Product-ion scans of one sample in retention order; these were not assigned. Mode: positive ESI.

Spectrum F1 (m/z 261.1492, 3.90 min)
54.988:5 71.957:4 98.977:100 99.980:35 102.971:4 140.002:26 141.006:28 141.043:6 158.992:3 158.999:17 159.032:31 159.092:4 160.003:19 160.028:6 160.036:8 181.113:4 200.058:5 201.028:6 201.066:27 202.126:5 215.154:6 219.114:3 225.151:3 226.149:8 244.110:4 244.131:4 244.159:13 244.178:3

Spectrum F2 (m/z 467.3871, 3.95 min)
59.063:100 74.098:7 88.113:13 109.099:11 135.078:8 149.021:15 175.017:7 175.120:9 189.014:11 215.015:8 301.134:12 303.021:10 324.330:10 347.000:26 391.287:29 407.130:17 407.233:8 431.158:23 431.341:11 432.248:9 432.313:9 449.293:12 449.350:20 449.390:9 450.212:12 450.265:9 450.352:12 450.377:20

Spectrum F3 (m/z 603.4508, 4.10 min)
59.063:5 213.165:1 324.331:1 338.299:2 415.330:12 501.323:1 527.388:7 541.305:1 543.367:1 544.328:1 545.370:1 545.397:4 545.430:2 585.380:1 603.451:100

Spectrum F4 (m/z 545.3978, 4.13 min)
59.062:1 149.077:6 155.120:1 184.072:3 185.079:3 219.086:1 261.126:3 267.119:2 267.266:4 296.308:2 338.305:21 415.334:100 425.286:3 485.124:1 485.146:2 485.322:1 527.388:55

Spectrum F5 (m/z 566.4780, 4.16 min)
88.113:30 135.113:2 147.118:1 153.057:1 159.119:1 161.131:3 175.123:1 189.163:1 219.205:1 245.234:2 257.225:3 259.248:1 311.290:4 369.352:72 419.346:2 444.956:1 461.375:1 479.355:4 479.386:2 548.377:1 549.435:2 566.477:100

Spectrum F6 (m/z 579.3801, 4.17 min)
101.108:2 301.076:2 301.101:2 301.141:100 334.233:1 519.305:1 526.494:2 562.441:1 562.470:4 579.379:53

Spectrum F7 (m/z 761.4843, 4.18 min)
179.104:4 184.074:17 185.079:4 203.145:2 219.175:52 301.137:3 310.245:2 311.255:2 312.263:3 337.260:1 337.277:3 338.283:2 371.264:2 429.390:1 587.350:1 614.192:1 632.336:1 633.177:2 688.394:3 699.951:1 701.251:1 701.268:3 701.534:2 743.487:2 743.526:3 744.468:4 759.071:1 761.494:100

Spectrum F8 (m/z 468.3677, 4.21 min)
89.060:2 91.054:2 93.070:2 107.085:3 117.070:2 133.084:2 135.080:100 177.163:2 283.170:1 283.178:4 363.321:1 373.304:2 381.219:2 391.319:22 407.345:2 408.269:2 415.318:2 423.339:3 427.266:2 427.292:2 433.325:1 433.346:2 433.394:2 450.428:1 451.340:26 451.412:3 451.443:2 468.373:72

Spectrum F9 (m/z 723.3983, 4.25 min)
59.063:7 219.173:2 292.237:1 351.265:1 445.333:1 616.172:1 618.184:1 619.174:2 638.176:1 663.456:4 667.363:2 705.208:2 706.495:7 723.399:100

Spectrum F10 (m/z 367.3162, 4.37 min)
72.045:1 88.078:1 88.112:100 89.074:2 89.116:33 149.024:1 224.132:2 225.159:1 266.159:1 266.225:2 280.094:2 280.200:1 301.143:1 322.311:8 367.317:81

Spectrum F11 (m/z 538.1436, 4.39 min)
59.063:12 142.025:8 167.995:2 177.065:2 191.000:3 207.032:46 223.063:92 260.136:2 281.051:100 297.082:12 297.105:2 299.060:16 301.137:3 326.964:3 377.278:3 397.373:20 479.383:7 480.250:7 480.275:2 503.106:8 503.435:4 520.361:5 520.396:7 520.443:2 521.120:43 521.389:5 521.524:4 538.149:46

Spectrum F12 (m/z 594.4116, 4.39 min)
88.115:1 119.085:25 133.065:2 175.119:2 204.154:1 289.223:1 307.222:3 313.278:1 316.178:1 413.262:2 443.289:2 443.327:5 457.010:4 457.287:2 457.300:2 476.219:8 476.245:2 487.066:8 516.961:1 536.303:1 559.362:3 559.457:1 577.218:2 577.284:3 577.390:89 577.429:2 577.484:1 594.412:100

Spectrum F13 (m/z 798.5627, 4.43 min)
113.132:2 149.023:14 167.034:4 184.072:11 261.147:2 279.157:6 347.251:1 391.281:81 408.312:2 615.487:1 639.501:1 739.472:1 780.550:33 781.595:1 798.556:100

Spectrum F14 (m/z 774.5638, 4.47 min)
184.073:17 756.550:67 774.557:100

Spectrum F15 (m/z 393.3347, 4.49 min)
57.073:3 58.076:1 71.088:4 72.089:1 93.070:5 95.085:1 109.101:3 113.132:4 114.134:2 119.088:2 121.029:2 122.033:3 123.034:1 137.096:21 149.022:100 150.026:89 151.027:50 167.034:11 168.038:10 169.040:8 262.148:2 263.157:4 279.153:3 279.174:1 280.162:8 281.164:11 376.260:2

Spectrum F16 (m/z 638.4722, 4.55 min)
223.050:1 301.142:14 321.030:2 360.327:1 377.092:4 509.183:2 603.469:1 621.311:100 638.471:5

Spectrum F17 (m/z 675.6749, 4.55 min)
303.304:4 321.314:10 338.341:100 397.288:2 557.161:2 616.176:60 617.176:1 675.669:65

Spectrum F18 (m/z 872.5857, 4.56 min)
184.074:14 373.271:31 382.170:6 385.263:15 385.284:39 470.162:21 470.180:8 488.249:7 518.159:58 573.471:10 573.492:21 575.498:100 577.517:13 599.496:49 601.509:40 601.537:12 617.156:10 689.498:7 785.592:6 813.465:12 814.520:7 814.552:7 837.538:30 854.608:8 855.510:12 855.563:9 855.738:14 855.762:7

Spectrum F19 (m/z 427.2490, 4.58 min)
59.065:1 88.112:2 101.063:1 105.029:3 111.043:2 129.055:3 137.132:1 164.985:10 178.999:23 185.116:1 194.996:2 205.123:1 217.121:1 231.146:2 245.044:1 247.059:6 261.076:2 261.092:1 267.266:1 324.339:3 329.140:4 329.155:1 367.320:1 371.303:1 409.386:4 410.331:1 410.414:4 427.251:100

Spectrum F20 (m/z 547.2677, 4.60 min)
59.062:11 127.093:1 157.144:2 157.173:1 197.079:1 339.013:1 417.322:1 470.343:1 487.259:1 487.287:1 487.376:1 512.431:1 529.394:1 530.306:1 530.362:3 530.388:1 530.403:1 547.270:100

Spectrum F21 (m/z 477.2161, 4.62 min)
57.072:2 59.062:3 147.019:1 147.117:2 159.079:3 193.040:2 205.041:2 213.163:4 215.143:10 223.051:14 241.062:2 243.175:4 271.205:18 279.114:27 281.131:1 287.023:1 297.123:2 305.035:16 335.178:51 361.097:39 417.159:100 477.216:9

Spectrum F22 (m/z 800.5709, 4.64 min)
175.120:1 180.152:1 184.073:11 339.295:1 341.295:1 385.277:1 391.284:1 392.273:1 392.308:1 393.289:2 641.518:4 643.292:1 659.461:1 659.507:1 659.531:2 764.528:2 782.565:46 800.571:100

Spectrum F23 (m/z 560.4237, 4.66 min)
88.113:20 434.950:1 477.300:3 525.367:8 525.431:10 560.424:100

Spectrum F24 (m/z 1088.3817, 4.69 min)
391.314:21 451.383:22 467.225:9 467.258:11 468.261:9 468.299:15 468.350:42 468.372:20 468.431:9 616.165:100 616.189:76 621.276:7 621.313:51 622.339:29 638.347:37 643.275:32 643.310:27 644.301:20 645.292:13 709.421:14 914.490:92 1028.271:13 1028.521:8 1028.616:17 1057.428:9 1057.520:9 1058.506:9 1088.370:13

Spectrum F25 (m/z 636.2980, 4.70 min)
184.074:23 219.169:10 335.183:12 509.193:20 529.193:16 565.244:13 601.476:55 619.298:22 619.391:6 619.507:34 619.528:6 621.312:100 621.338:39

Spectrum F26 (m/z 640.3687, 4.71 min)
215.144:1 216.147:1 223.052:3 224.056:3 225.057:1 271.206:2 272.210:3 273.212:2 279.114:3 280.119:3 281.122:2 335.178:3 336.182:4 337.184:4 398.063:1 453.124:2 454.127:4 455.130:7 509.186:3 510.191:14 511.192:25 566.253:8 567.256:28 621.328:1 622.316:5 623.317:100

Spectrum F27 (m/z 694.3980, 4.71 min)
74.098:10 509.184:2 565.250:1 579.532:14 621.308:17 622.297:1 694.398:100

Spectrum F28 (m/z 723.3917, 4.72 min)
101.107:2 102.128:29 103.088:3 103.131:6 433.155:1 434.162:1 509.189:2 510.185:4 565.249:2 566.251:5 621.313:20 622.313:100

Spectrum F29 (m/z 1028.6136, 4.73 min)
335.177:1 391.285:3 407.350:3 408.355:3 509.184:5 565.247:8 621.310:100 622.313:1 638.336:42 1028.616:20

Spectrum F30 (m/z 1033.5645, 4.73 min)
413.266:39 621.313:1 643.292:71 1033.570:100

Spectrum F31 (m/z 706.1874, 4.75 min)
86.072:100 86.098:11 184.072:10 299.086:6 343.022:8 344.015:6 355.068:7 357.070:27 358.073:13 359.064:11 371.104:6 373.102:28 374.098:11 375.096:10 431.091:17 432.078:6 432.098:6 433.083:9 447.121:16 448.109:9 449.111:10 449.131:7 621.302:16 645.303:10 646.165:17 646.304:50 671.181:10 689.489:7

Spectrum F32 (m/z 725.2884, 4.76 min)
102.128:3 103.131:1 104.071:1 184.072:1 622.319:4 623.317:4 624.324:8 643.292:100 684.236:9 725.296:54

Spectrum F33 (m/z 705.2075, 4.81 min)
84.081:4 184.073:9 282.049:3 342.014:5 355.072:5 356.060:3 356.079:5 357.069:5 358.063:4 371.100:3 372.106:6 373.102:7 374.105:6 429.097:3 430.085:4 432.076:7 446.121:5 447.124:4 448.121:6 564.470:10 617.175:3 617.195:4 644.294:13 644.332:6 645.171:5 645.298:100 670.413:3 670.492:5

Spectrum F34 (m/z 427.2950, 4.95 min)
57.070:10 59.064:7 71.087:3 105.031:7 107.083:3 129.050:4 135.080:21 141.042:4 165.089:14 166.104:6 171.056:71 175.107:3 189.064:5 189.086:3 191.112:7 203.106:3 205.121:9 262.979:9 266.185:12 294.221:8 366.875:5 374.308:5 392.311:7 409.360:32 410.338:100 410.378:7 410.405:10 427.300:72

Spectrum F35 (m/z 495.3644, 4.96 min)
59.062:2 125.062:9 153.055:16 169.052:1 219.090:1 265.183:2 278.234:2 301.145:5 363.293:2 363.329:3 391.345:1 413.265:35 419.351:100 419.388:1 435.340:5 437.280:2 477.211:1 477.238:2 495.367:55

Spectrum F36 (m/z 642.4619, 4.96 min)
105.070:11 129.056:1 215.107:1 239.237:1 385.296:8 501.307:1 505.350:7 519.337:3 589.475:1 607.405:2 607.482:1 623.421:1 625.408:100

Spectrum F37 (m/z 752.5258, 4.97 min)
132.137:9 184.073:14 693.423:1 750.122:1 752.519:100

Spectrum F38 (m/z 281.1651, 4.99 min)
65.041:1 93.034:2 121.029:6 122.032:4 123.033:5 149.023:55 150.026:87 151.028:100 180.101:1 205.083:5 206.086:6 207.092:15 219.080:2 281.167:29

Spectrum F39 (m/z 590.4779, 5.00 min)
71.088:1 88.114:1 89.059:1 124.005:1 133.085:1 147.084:1 247.195:1 252.265:3 279.165:1 291.225:1 311.249:1 334.243:30 352.251:48 367.329:5 383.329:2 385.341:2 447.248:1 532.336:2 555.260:1 572.478:27 573.400:4 573.421:2 573.442:2 590.472:100

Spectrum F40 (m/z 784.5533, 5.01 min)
184.073:32 263.237:3 311.257:45 313.270:6 335.255:4 337.274:64 339.287:10 393.306:3 394.294:3 487.271:4 499.465:3 513.304:14 573.488:100 591.497:54 599.496:15 625.527:3 643.524:11 749.528:4 767.460:3

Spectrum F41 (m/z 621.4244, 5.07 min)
213.164:1 215.145:1 223.055:2 271.208:2 279.114:2 301.140:1 335.181:2 397.064:1 433.149:1 453.125:5 491.374:1 509.192:12 526.213:1 556.288:1 561.332:2 565.255:11 603.409:1 604.469:1 621.424:100

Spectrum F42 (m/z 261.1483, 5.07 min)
81.077:2 98.976:100 99.978:29 123.083:8 139.999:24 141.000:14 142.031:3 158.999:21 159.028:15 160.001:29 160.034:9 200.063:41 201.064:17 220.060:4 226.128:7

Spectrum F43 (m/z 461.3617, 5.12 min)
59.060:5 69.081:6 71.062:18 83.087:4 95.084:4 109.101:5 121.098:6 123.117:4 125.095:4 141.049:4 143.106:4 149.130:4 153.056:24 155.069:37 181.089:3 183.069:8 183.113:6 272.245:4 307.303:3 340.295:5 403.160:3 408.382:9 419.352:100 426.360:4 426.381:8 429.387:7 444.402:10 461.367:96

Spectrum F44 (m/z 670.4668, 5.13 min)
109.101:1 119.085:14 123.115:1 129.055:1 135.079:5 239.236:9 339.297:1 367.285:4 373.352:1 383.281:2 385.296:31 397.206:2 397.251:2 413.261:1 481.383:3 482.388:3 495.412:3 501.353:18 519.367:58 519.413:1 594.443:2 617.191:2 617.528:3 635.499:3 635.519:2 653.423:21 653.453:62 670.473:100

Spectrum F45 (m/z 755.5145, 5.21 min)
59.061:5 184.072:33 185.077:15 263.229:4 336.219:4 337.274:100 339.289:74 477.389:7 616.184:8 697.508:6 697.538:10 737.546:6 753.132:4

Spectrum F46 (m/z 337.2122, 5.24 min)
59.063:100 67.057:1 81.072:1 201.054:2 254.149:2 279.098:1 337.213:51

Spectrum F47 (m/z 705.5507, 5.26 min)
125.000:1 163.114:2 179.109:1 184.072:20 203.143:1 219.175:8 632.325:5 632.359:1 645.299:1 687.510:1 687.549:1 688.380:1 688.404:3 688.435:1 703.316:1 705.550:100

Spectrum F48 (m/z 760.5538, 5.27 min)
184.072:37 185.074:5 219.177:2 285.244:9 311.258:33 313.275:42 339.288:9 370.402:2 413.265:3 415.270:4 487.281:7 549.486:100 567.499:22 575.504:30 601.522:8 619.473:78 702.507:5 702.562:21 742.533:4 743.542:2

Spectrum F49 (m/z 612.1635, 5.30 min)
73.045:2 190.999:2 207.033:20 223.062:24 248.990:2 265.019:2 267.000:10 281.049:100 297.080:50 299.066:10 313.273:5 339.295:4 355.068:77 371.103:17 373.078:11 400.988:6 457.011:2 489.051:3 545.489:2 577.132:5 577.520:7 594.401:2 594.456:7 595.126:21 595.431:2 595.474:6 610.216:3 612.164:95

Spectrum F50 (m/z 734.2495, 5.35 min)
184.073:1 557.177:1 593.455:5 616.177:100 638.162:2 674.232:19 734.249:11

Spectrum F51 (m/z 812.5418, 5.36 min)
184.072:16 313.276:1 340.296:2 599.497:1 600.507:1 601.522:1 616.188:1 619.516:1 623.502:24 625.520:2 626.525:5 627.526:22 671.495:3 753.463:2 754.539:100 795.527:4

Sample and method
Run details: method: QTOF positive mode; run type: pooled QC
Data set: Metabolomics Workbench ST000683 - GNPS - Untargeted Lipidomics for hepatic lipid profile wild type versus knockout
